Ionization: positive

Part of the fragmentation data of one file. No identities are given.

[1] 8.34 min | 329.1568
top:
98.9842	137.0560	158.0600	255.1180
high:
54.9090	123.0410	160.0760	181.0820	183.0620	191.0560	197.0790	206.0220	225.0200	237.0380	255.0580	297.0560	311.1780	315.0790

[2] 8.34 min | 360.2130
top:
86.0963	100.9330	201.1230
high:
129.0980

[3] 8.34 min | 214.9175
top:
84.9599	158.9270	168.9260	182.9030	182.9420	200.9470	204.9350
high:
99.0802	142.1240	170.9700	172.1330	176.9390	183.0300	184.9140	186.9310	187.0270	188.1280	201.0450	205.0750
mid:
83.0155	95.0854	109.1000	125.0950	137.8900	154.1240	169.0200	169.0540	175.8920	189.0210	202.9190

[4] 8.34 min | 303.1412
top:
303.1400
high:
288.9270
mid:
260.9310	270.9150
low:
84.9594	213.0830	224.9120	242.9220	250.9080	256.8440	271.0960	274.8540	275.0780	289.9280

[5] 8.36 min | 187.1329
top:
109.1010	159.0810	172.9890
high:
84.9598	90.9035	106.9430	108.9590	116.9660	122.9300	131.0860	140.9400	141.0140	144.9980	145.0660	173.0490	175.0010
mid:
56.9651	67.0544	80.9451	93.9348	95.0862	113.0190	113.0970	127.1120	130.9820	131.0490	131.9540	137.0950	141.0700	144.0580	146.9780	154.9630	155.1050	159.0140	159.9840	173.1160

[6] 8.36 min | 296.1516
top:
296.1510
low:
74.0321	74.0414	201.8650	281.9130

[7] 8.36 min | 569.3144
top:
569.3140
low:
568.8950	568.9810	569.6370	569.7330

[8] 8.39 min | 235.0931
top:
62.9819	235.0920
high:
175.0700	217.0810
mid:
104.9920
low:
84.9592	173.0900	188.9660	207.0560	217.1300	220.9030

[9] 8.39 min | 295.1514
top:
90.9767	248.9020	250.8940
high:
80.9475	84.9597	123.0420	158.9640	174.9010	181.0830	190.8730	192.9110	195.8760	201.8660	208.8810	213.8860	221.0120	225.8870	226.8940	236.8780	249.9020	254.8880	262.8960	266.9100	268.9060	281.9100
mid:
54.9378	180.8900	218.8670	227.0640	237.1100	248.9560	251.8650	262.9820	266.8250	269.8750	280.9430

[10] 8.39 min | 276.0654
top:
188.0670	206.0780
high:
84.9595	170.0570	187.0640	205.0740	230.0790	248.0880	266.0980
mid:
55.9348	72.9367	80.9468	90.9474	98.9751	102.9480	116.9850	130.0650	158.0600	169.0540	204.0980	205.9860	208.8840	218.8710	224.0880	262.9290
low:
56.9649

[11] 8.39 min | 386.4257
top:
144.1840

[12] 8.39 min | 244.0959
top:
198.1490	227.0930	244.0960
high:
171.0430	181.9170
mid:
64.9376	65.8986	84.0806	84.9597	109.1020	135.9580	154.1230	159.0320	180.1380	184.0380	185.9090	192.1220	198.0550	198.1860	212.0660	215.9630	220.8850	229.9300	230.0770

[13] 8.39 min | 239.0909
top:
179.0700	193.0860	239.0890
high:
221.0800
mid:
165.0550
low:
147.0800	175.0760	179.0980

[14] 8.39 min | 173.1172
top:
159.0130
mid:
80.9449	95.0855	96.9626	98.9556	130.9820	141.0030	144.9970	156.9980
low:
109.1010	112.9710	113.0960	116.9660	126.9870	160.0140

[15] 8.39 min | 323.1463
top:
323.1420
high:
190.8740	208.8840	218.8680	308.9320
mid:
72.9371	84.9597	102.9480	174.9010	175.0860	206.8670	209.8910	220.8840	224.8810	236.8830	248.8760	258.8640	262.8970	263.1230	276.8720

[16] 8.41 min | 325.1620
top:
325.1650
mid:
121.0350	137.0480	140.1840	146.1780	194.9410	307.1550

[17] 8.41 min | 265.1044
top:
84.9596	232.9280
high:
158.9270	176.9010	194.9080	202.9820	205.0810	214.9160	219.8940	220.9910	232.9800	233.0410	237.9060	251.0020	251.0570
mid:
98.9739	190.8700	247.0870

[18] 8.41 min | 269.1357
top:
84.9596	237.0230	269.1350
high:
222.9000	240.9100	255.0310
mid:
70.9577	72.9372	80.9479	116.0710	123.0420	137.0580	139.0730	142.9780	165.0920	181.0870	195.0100	199.7690	204.8890	209.1180	254.9780	255.0900

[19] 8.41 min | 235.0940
top:
62.9818	217.0810	235.0920
high:
175.0710
mid:
104.9920
low:
84.9592	179.1060	188.9690	220.9040	220.9880

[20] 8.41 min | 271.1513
top:
271.1530
mid:
84.9593	244.1560
low:
75.9616	80.9480	89.1190	197.0800	198.1490	200.9170	211.0640	218.9310	224.9670	228.9120	239.0170	239.0690	242.9110	256.9030	257.0320	257.9060	260.9380

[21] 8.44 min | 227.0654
top:
84.9597	90.9766	212.9460
high:
158.9650	227.0630
mid:
102.9700	123.0800	168.9250	182.9880	183.9120	185.9260	186.9360	194.9350	195.1000	203.9370	209.1150	212.9930
low:
76.0229	80.9475	86.0958	95.0855	159.0120	198.9250	213.0410

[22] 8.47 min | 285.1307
top:
285.1310
low:
285.2470	285.2750

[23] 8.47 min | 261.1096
top:
84.9604	201.0420	229.0760
high:
139.9170	160.9770	175.0660	186.9300	187.0680	201.0810	205.0770	214.9100	247.0400

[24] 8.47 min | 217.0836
top:
99.0805	189.0230	203.0150
high:
72.9372	80.9476	84.9597	185.0050	188.9720
mid:
58.9607	62.9815	70.9579	76.9711	81.0697	90.9480	90.9763	90.9876	125.0950	126.9840	129.0720	130.9800	144.9950	154.9950	156.8900	160.9900	170.9580	171.0120	173.0060	174.9010	185.0670	192.9140	199.0220	202.8960	206.9790
low:
202.9570	202.9690

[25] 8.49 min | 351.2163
top:
205.0990	315.1950	336.9280
high:
71.0857	90.9770	99.0809	109.0650	163.0850	218.8670	273.1830

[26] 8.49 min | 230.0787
top:
230.0750
high:
84.9599	86.0602	113.9300	192.9140

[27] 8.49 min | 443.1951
top:
201.0440	407.1730	425.1840
high:
183.0320	289.0730	307.0850	369.7950
mid:
159.8420

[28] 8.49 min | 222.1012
top:
83.0855	185.0140	203.0240
high:
161.9580	195.0880	204.0920	204.1480	207.0320

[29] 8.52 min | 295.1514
top:
295.1540
high:
90.9764	123.0420	181.0830	248.9000
mid:
84.9598	137.0570	158.9630	174.9010	190.8730	208.8810	226.8940	236.8790	237.1090	250.8940	254.8890	266.9120	268.9060	281.9140
low:
80.9473	165.0530	180.8900	192.9110	195.8750	201.8650	213.8880	218.8680	221.1160	225.8870	227.0670	230.8910	251.8670	262.8940	263.9000	269.8740	280.9340

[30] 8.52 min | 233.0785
top:
173.0490	201.0470	219.0240
high:
84.9598	155.0380	189.0180	191.0590	205.0110
mid:
56.9653	99.0800	100.9900	156.9910	158.9270	171.0060	175.0010	183.0330	187.0010
low:
80.9485	152.9960	154.9740	190.9980	204.9630

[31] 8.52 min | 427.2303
top:
427.2300
mid:
142.9380	409.2200
low:
72.9512	166.9810	251.1260	309.1320	418.2870

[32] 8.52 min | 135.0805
top:
84.9597
mid:
104.9490
low:
57.9997	58.9425	72.9958	91.9412	102.9700	106.9630

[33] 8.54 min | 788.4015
top:
184.0740	788.3900
high:
110.0720	129.1020	451.9030	453.8940	688.2690	772.9020	784.1300
mid:
513.1090	730.3850	777.3470

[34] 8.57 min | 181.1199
top:
84.9597
high:
116.9860
mid:
102.9480	102.9700	134.9970	149.0240	163.0400
low:
72.9374	88.9523	89.9400	90.9480	104.9630	105.9350	106.9920	119.9500	121.0080	139.0170	149.9610	181.1210

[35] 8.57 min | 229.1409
top:
229.1420
mid:
84.9594
low:
80.9481	166.9450	168.9240	169.9250	182.9400	186.9330	196.9640	197.0470	215.0580

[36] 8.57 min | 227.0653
top:
84.9597	90.9766	212.9460	227.0660
high:
158.9650
mid:
102.9700	168.9250	186.9360	194.9350	203.9390
low:
64.9775	72.9928	80.9480	100.0610	137.0820	148.8170	159.0110	185.9270	195.1000	212.9930	216.1470

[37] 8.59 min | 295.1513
top:
295.1540
high:
90.9764	123.0420	181.0830	248.9000
mid:
84.9598	137.0570	158.9630	174.9010	190.8730	208.8810	226.8940	236.8790	237.1090	250.8940	254.8890	266.9120	268.9060	281.9140
low:
80.9473	165.0530	180.8900	192.9110	195.8750	201.8650	213.8880	218.8680	221.1160	225.8870	227.0670	230.8910	251.8670	262.8940	263.9000	269.8740	280.9340

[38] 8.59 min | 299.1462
top:
299.1450
low:
84.9594	133.0650	252.8990	265.0170	272.8560	281.0520	281.1300	283.0360	285.0260	285.8590

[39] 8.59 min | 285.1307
top:
285.1300
mid:
84.9591
low:
80.9475	123.0410	142.9390	189.1630	197.0810	228.9600	229.0870	238.8720	256.8810

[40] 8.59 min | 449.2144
top:
431.2050
high:
189.0480	273.1100
mid:
120.9680	312.9170
